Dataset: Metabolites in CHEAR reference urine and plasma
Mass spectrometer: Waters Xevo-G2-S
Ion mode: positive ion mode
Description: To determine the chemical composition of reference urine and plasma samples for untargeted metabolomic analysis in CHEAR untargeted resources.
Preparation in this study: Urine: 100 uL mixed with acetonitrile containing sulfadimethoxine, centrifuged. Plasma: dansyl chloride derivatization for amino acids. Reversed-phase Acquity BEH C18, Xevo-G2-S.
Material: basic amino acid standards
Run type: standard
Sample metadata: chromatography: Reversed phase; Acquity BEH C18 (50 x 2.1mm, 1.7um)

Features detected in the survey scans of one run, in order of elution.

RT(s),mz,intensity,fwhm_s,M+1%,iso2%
326,390.046,6.3e2,6,-,-
326,225.921,5.9e2,22,-,-
326,255.019,5.2e2,8,-,-
326,178.110,4.4e2,13,-,-
326,195.522,4.4e2,20,-,-
326,139.968,4.3e2,11,-,-
326,84.960,3.3e2,17,-,-
326,275.891,2.8e2,5,-,-
327,322.120,1.4e3,7,-,-
327,130.967,1.1e3,54,-,-
327,144.993,9.4e2,17,-,-
327,176.967,7.5e2,8,-,-
327,125.967,6.6e2,6,-,-
327,143.980,6.5e2,33,-,-
327,261.133,5.6e2,8,-,-
327,140.996,5.2e2,9,-,-
327,303.895,4.6e2,12,-,-
327,143.967,4.2e2,14,-,-
327,274.020,4.2e2,8,-,-
327,287.885,3.7e2,6,-,-
327,102.012,3.2e2,8,-,-
327,168.011,2.8e2,7,-,-
328,138.991,9.3e2,10,-,-
328,253.057,9.0e2,14,-,-
328,157.080,7.0e2,10,-,-
328,143.962,4.1e2,17,-,-
328,296.859,3.7e2,17,-,-
328,111.041,3.4e2,44,-,-
329,261.117,8.2e2,8,-,-
329,258.883,7.4e2,8,-,-
329,303.876,7.1e2,6,-,-
329,237.025,7.0e2,9,-,-
329,182.970,6.2e2,14,-,-
329,137.965,6.0e2,5,-,-
329,350.967,5.4e2,8,-,-
329,102.008,5.3e2,16,-,-
329,97.987,5.3e2,12,-,-
329,558.236,5.1e2,24,-,-
329,278.896,4.5e2,8,-,-
329,1114.553,3.8e2,18,-,-
329,114.976,3.8e2,11,-,-
329,98.512,3.6e2,20,-,-
329,236.920,3.5e2,33,-,-
330,194.121,1.5e3,12,-,-
330,290.031,1.2e3,12,-,-
330,362.133,9.1e2,3,-,-
330,290.008,6.5e2,5,-,-
330,275.054,5.5e2,5,-,-
330,123.049,5.4e2,6,-,-
330,271.017,5.2e2,13,-,-
331,157.088,1.6e3,28,-,-
331,247.244,1.5e3,3,-,-
331,112.018,1.4e3,31,-,-
331,337.131,8.7e2,8,-,-
331,312.011,6.4e2,18,-,-
331,128.063,5.6e2,21,-,-
331,133.063,3.9e2,19,-,-
331,139.015,3.6e2,13,-,-
331,275.038,3.3e2,9,-,-
331,267.944,2.7e2,7,-,-
331,172.980,2.7e2,8,-,-
332,130.963,7.5e2,10,-,-
332,186.018,7.3e2,9,-,-
332,390.038,5.5e2,6,-,-
332,252.014,5.0e2,15,-,-
332,126.989,3.6e2,43,-,-
333,1112.600,1.3e3,26,-,-
333,172.957,1.3e3,43,-,-
333,1113.563,1.2e3,23,-,-
333,255.946,8.7e2,8,-,-
333,186.538,8.5e2,8,-,-
333,255.017,8.2e2,16,-,-
333,331.878,5.5e2,11,-,-
333,172.096,4.8e2,8,-,-
333,362.092,3.8e2,9,-,-
333,288.902,3.7e2,6,-,-
333,239.038,3.5e2,10,-,-
333,157.077,3.4e2,6,-,-
333,195.037,3.3e2,10,-,-
333,151.036,3.3e2,23,-,-
334,266.930,6.7e2,12,-,-
334,269.996,6.3e2,6,-,-
334,111.521,4.8e2,17,-,-
334,173.079,3.9e2,6,-,-
334,90.517,3.1e2,14,-,-
334,114.967,3.0e2,11,-,-
334,173.123,2.9e2,4,-,-
334,186.995,2.5e2,6,-,-
334,130.013,2.3e2,9,-,-
335,390.073,7.1e2,9,-,-
335,148.978,6.7e2,19,-,-
335,1111.460,4.7e2,9,-,-
335,457.056,4.6e2,8,-,-
335,159.956,4.4e2,7,-,-
335,238.058,3.9e2,12,-,-
335,177.967,3.8e2,8,-,-
335,195.120,3.0e2,5,-,-
336,137.970,8.2e2,6,-,-
336,139.966,6.5e2,25,-,-
336,184.042,5.3e2,7,-,-
336,137.962,5.1e2,7,-,-
336,525.119,4.2e2,7,-,-
336,280.086,3.7e2,13,-,-
336,243.916,3.0e2,12,-,-
336,194.023,2.3e2,10,-,-
336,142.985,2.2e2,7,-,-
337,158.003,9.1e2,43,-,-
337,154.064,8.9e2,9,-,-
337,168.017,7.9e2,13,-,-
337,113.968,5.4e2,20,-,-
337,255.001,5.2e2,8,-,-
337,276.049,2.9e2,9,-,-
338,225.913,1.3e3,30,-,-
338,454.138,1.3e3,4,-,-
338,144.982,1.0e3,45,-,-
338,557.211,7.3e2,9,-,-
338,102.531,4.8e2,7,-,-
338,252.000,3.8e2,6,-,-
340,236.943,1.5e3,13,-,-
340,1111.599,1.2e3,17,-,-
340,271.028,9.2e2,8,-,-
340,236.067,7.8e2,7,-,-
340,254.080,6.4e2,10,-,-
340,141.949,5.5e2,5,-,-
340,205.961,4.7e2,23,-,-
340,158.095,4.5e2,7,-,-
340,174.938,3.7e2,6,-,-
340,172.975,2.6e2,8,-,-
341,350.989,1.5e3,5,-,-
341,1111.485,1.1e3,19,-,-
341,259.025,6.7e2,8,-,-
341,156.965,6.4e2,10,-,-
341,556.103,4.9e2,9,-,-
341,275.047,4.9e2,10,-,-
341,125.964,3.2e2,6,-,-
342,254.064,1.4e3,5,-,-
342,479.067,1.0e3,7,-,-
342,286.885,9.2e2,8,-,-
342,579.266,5.8e2,8,-,-
342,286.905,5.6e2,7,-,-
342,479.090,4.9e2,6,-,-
342,499.093,4.6e2,18,-,-
342,556.128,4.1e2,8,-,-
342,296.862,3.9e2,6,-,-
343,251.070,1.7e3,6,-,-
343,251.056,1.3e3,7,-,-
343,350.979,1.2e3,6,-,-
343,559.276,5.3e2,28,-,-
343,502.117,3.4e2,6,-,-
343,569.073,3.3e2,6,-,-
343,172.090,2.9e2,7,-,-
344,372.070,1.1e3,13,-,-
344,170.097,1.0e3,8,-,-
344,459.110,7.7e2,7,-,-
344,301.083,4.0e2,17,-,-
344,290.006,3.8e2,14,-,-
344,144.997,3.3e2,11,-,-
345,442.137,1.7e3,5,-,-
345,168.073,1.0e3,8,-,-
345,115.056,1.0e3,9,-,-
345,154.074,8.6e2,6,-,-
345,176.960,6.4e2,5,-,-
345,128.059,6.1e2,22,-,-
345,457.021,5.6e2,8,-,-
345,255.021,5.3e2,6,-,-
345,288.914,5.1e2,11,-,-
345,477.099,4.4e2,8,-,-
345,172.979,3.6e2,7,-,-
345,146.059,3.6e2,13,-,-
345,139.020,3.0e2,20,-,-
345,501.137,2.9e2,10,-,-
346,479.075,1.7e3,9,-,-
346,460.076,9.8e2,5,-,-
346,351.151,5.3e2,7,-,-
346,184.963,5.0e2,19,-,-
346,298.122,3.1e2,8,-,-
347,174.961,1.6e3,12,-,-
347,110.020,1.6e3,20,-,-
347,458.115,1.2e3,6,-,-
347,252.020,6.3e2,9,-,-
347,345.109,5.9e2,16,-,-
347,287.886,3.4e2,11,-,-
347,557.194,3.3e2,8,-,-
347,257.002,3.3e2,7,-,-
348,175.029,7.7e2,14,-,-
348,102.537,6.9e2,26,-,-
348,275.055,6.5e2,9,-,-
348,284.910,6.3e2,26,-,-
348,288.928,6.0e2,23,-,-
348,479.100,5.4e2,7,-,-
348,131.539,5.0e2,8,-,-
348,109.520,4.2e2,22,-,-
348,221.023,3.4e2,11,-,-
349,501.110,1.1e3,15,42,-
349,286.873,5.9e2,12,-,-
349,170.100,5.5e2,5,-,-
349,332.043,4.1e2,12,-,-
349,98.514,3.7e2,16,-,-
349,102.012,3.7e2,5,-,-
349,143.964,3.2e2,16,-,-
350,255.016,1.1e3,6,-,-
350,290.019,9.9e2,16,-,-
350,140.997,8.4e2,25,-,-
350,142.991,5.0e2,5,-,-
350,112.520,4.2e2,6,-,-
350,254.993,3.2e2,8,-,-
351,159.968,1.1e3,13,-,-
351,186.542,1.0e3,16,-,-
351,265.106,1.0e3,9,-,-
351,138.991,9.3e2,20,-,-
351,290.036,9.0e2,13,-,-
351,176.975,5.3e2,11,-,-
351,123.045,5.2e2,18,-,-
351,196.524,3.8e2,14,-,-
352,274.032,1.3e3,6,-,-
352,266.940,9.3e2,6,-,-
352,390.039,8.8e2,17,-,-
352,138.986,7.9e2,17,-,-
352,286.901,6.4e2,6,-,-
352,156.084,5.3e2,27,-,-
352,194.526,4.9e2,12,-,-
352,111.043,3.2e2,10,-,-
353,174.945,6.2e2,13,-,-
353,158.938,5.9e2,6,-,-
353,367.078,5.7e2,14,-,-
353,176.962,5.1e2,12,-,-
353,388.037,3.2e2,6,-,-
354,1113.543,1.5e3,6,-,-
354,305.095,1.5e3,5,-,-
354,110.016,1.2e3,7,-,-
354,236.074,1.1e3,22,-,-
354,176.954,1.1e3,8,-,-
354,97.994,7.0e2,28,-,-
354,184.975,6.9e2,10,-,-
354,1133.523,6.4e2,19,-,-
354,195.519,6.3e2,25,-,-
354,293.855,5.3e2,16,-,-
354,413.097,5.2e2,9,-,-
354,1111.451,4.7e2,6,-,-
355,254.062,1.5e3,6,-,-
355,271.047,1.1e3,9,-,-
355,158.002,8.4e2,10,-,-
355,186.984,8.4e2,16,-,-
355,327.608,8.0e2,7,-,-
355,135.994,7.6e2,26,-,-
355,266.949,7.6e2,6,-,-
355,171.150,7.5e2,17,-,-
355,390.076,6.2e2,10,-,-
355,575.250,5.5e2,11,-,-
355,390.057,4.9e2,4,-,-
355,146.983,4.7e2,24,-,-
355,373.079,4.7e2,9,-,-
355,142.987,3.7e2,9,-,-
355,171.992,3.3e2,5,-,-
355,392.039,2.7e2,11,-,-
355,126.991,2.7e2,9,-,-
356,501.121,8.9e2,9,-,-
356,286.886,8.3e2,16,-,-
356,620.156,8.0e2,8,-,-
356,254.081,6.3e2,7,-,-
356,102.016,5.6e2,7,-,-
356,195.065,4.8e2,6,-,-
356,391.079,3.6e2,14,-,-
357,557.176,8.1e2,6,-,-
358,126.047,1.4e3,4,-,-
358,145.066,1.1e3,7,-,-
358,140.987,6.4e2,13,-,-
358,255.947,6.4e2,9,-,-
358,475.177,5.2e2,9,-,-
358,236.949,4.7e2,7,-,-
358,1114.544,3.4e2,15,-,-
359,158.090,1.7e3,6,-,-
359,578.276,1.3e3,8,-,-
359,372.066,1.1e3,19,-,-
359,558.237,9.6e2,5,-,-
359,143.984,9.0e2,8,-,-
359,169.082,7.9e2,11,-,-
359,301.067,7.5e2,9,-,-
359,141.946,4.2e2,11,-,-
359,172.072,3.8e2,7,-,-
359,108.069,3.6e2,20,-,-
359,306.887,3.5e2,7,-,-
359,238.061,3.2e2,11,-,-
360,211.124,1.5e3,7,-,-
360,327.600,1.2e3,6,-,-
360,141.970,9.6e2,8,-,-
360,564.140,8.4e2,5,-,-
360,404.114,7.4e2,8,-,-
360,173.115,5.6e2,29,-,-
360,130.066,5.1e2,10,-,-
361,236.063,1.5e3,13,-,-
361,654.185,1.4e3,6,-,-
361,327.613,1.3e3,12,-,-
361,172.953,1.3e3,23,-,-
361,125.971,9.3e2,8,-,-
361,158.006,6.8e2,16,-,-
361,312.014,5.5e2,10,-,-
361,186.020,5.1e2,10,-,-
361,195.996,4.4e2,11,-,-
361,99.508,3.3e2,8,-,-
362,176.952,1.2e3,16,-,-
362,332.030,9.2e2,8,-,-
362,131.529,7.9e2,7,-,-
362,111.005,5.8e2,18,-,-
362,175.027,5.1e2,10,-,-
362,257.006,4.3e2,9,-,-
365,493.058,1.7e3,5,-,-
365,1112.581,1.7e3,7,-,-
365,579.255,9.7e2,18,-,-
365,1112.480,8.3e2,11,-,-
366,141.963,1.7e3,11,-,-
366,521.047,7.6e2,12,-,-
367,473.097,1.6e3,6,-,-
367,487.106,1.2e3,9,-,-
367,268.953,1.1e3,6,-,-
367,1113.545,1.0e3,15,-,-
367,238.047,1.0e3,14,-,-
367,174.952,8.0e2,5,-,-
367,126.044,5.1e2,10,-,-
367,137.964,4.5e2,20,-,-
368,505.058,1.6e3,7,45,71
368,253.058,1.5e3,8,-,-
368,471.068,1.5e3,11,41,-
368,472.120,1.4e3,8,-,-
368,438.115,1.3e3,9,-,-
368,254.058,9.0e2,6,-,-
368,170.103,7.4e2,8,-,-
368,139.054,6.4e2,13,-,-
368,141.063,5.3e2,8,-,-
368,123.051,5.0e2,8,-,-
368,254.997,4.9e2,6,-,-
368,494.013,4.2e2,6,-,-
369,211.122,1.6e3,5,-,-
369,273.037,1.3e3,7,-,-
369,487.097,1.3e3,11,-,-
369,252.026,1.3e3,16,-,-
369,473.082,1.2e3,8,-,-
369,170.089,1.1e3,10,-,-
369,556.204,1.0e3,7,-,-
369,159.968,1.0e3,17,-,-
369,236.036,7.7e2,10,-,-
369,537.042,5.7e2,14,-,-
369,564.102,5.3e2,9,-,-
370,575.072,1.7e3,7,-,-
370,1112.563,1.5e3,11,-,-
370,517.072,1.4e3,9,-,-
370,564.123,1.0e3,8,-,-
370,195.526,7.6e2,14,-,-
370,286.894,6.4e2,7,-,-
371,530.003,1.5e3,10,-,-
371,204.057,1.4e3,10,-,-
371,155.068,1.2e3,11,-,-
371,350.988,1.2e3,9,-,-
371,572.979,1.0e3,8,-,-
371,225.907,8.6e2,10,-,-
371,207.064,7.3e2,5,-,-
371,237.021,5.4e2,8,-,-
372,527.997,1.7e3,5,-,-
372,377.156,1.6e3,12,-,-
372,285.976,1.4e3,9,-,-
372,266.933,1.0e3,8,-,-
372,561.036,7.7e2,5,-,-
372,409.049,6.5e2,7,-,-
372,112.522,4.2e2,7,-,-
373,423.087,1.3e3,8,-,-
373,273.030,1.3e3,7,-,-
373,289.017,1.1e3,7,-,-
373,176.956,1.1e3,7,-,-
373,186.088,8.1e2,10,-,-
373,1112.610,7.1e2,13,-,-
373,130.965,6.9e2,14,-,-
373,512.015,6.8e2,7,-,-
373,306.897,5.1e2,5,-,-
373,227.112,4.4e2,6,-,-
374,511.990,1.2e3,13,-,-
374,332.024,1.1e3,12,-,-
374,390.041,1.1e3,13,-,-
374,290.014,1.1e3,18,-,-
374,253.055,1.0e3,16,-,-
374,225.917,1.0e3,4,-,-
374,174.943,7.6e2,6,-,-
374,407.074,7.2e2,8,-,-
374,173.116,6.9e2,17,-,-
374,487.084,6.9e2,7,-,-
374,273.001,6.5e2,10,-,-
374,186.099,6.1e2,6,-,-
374,146.980,5.5e2,13,-,-
374,296.009,4.8e2,7,-,-
374,109.522,4.4e2,22,-,-
375,559.013,1.5e3,6,-,-
375,186.539,1.2e3,22,-,-
375,171.068,8.8e2,7,-,-
375,176.948,7.5e2,14,-,-
375,329.990,7.4e2,6,-,-
375,555.992,6.5e2,12,-,-
375,111.517,3.3e2,7,-,-
376,131.534,1.5e3,21,-,-
376,422.080,7.1e2,11,-,-
376,144.994,5.6e2,10,-,-
376,502.111,4.3e2,9,-,-
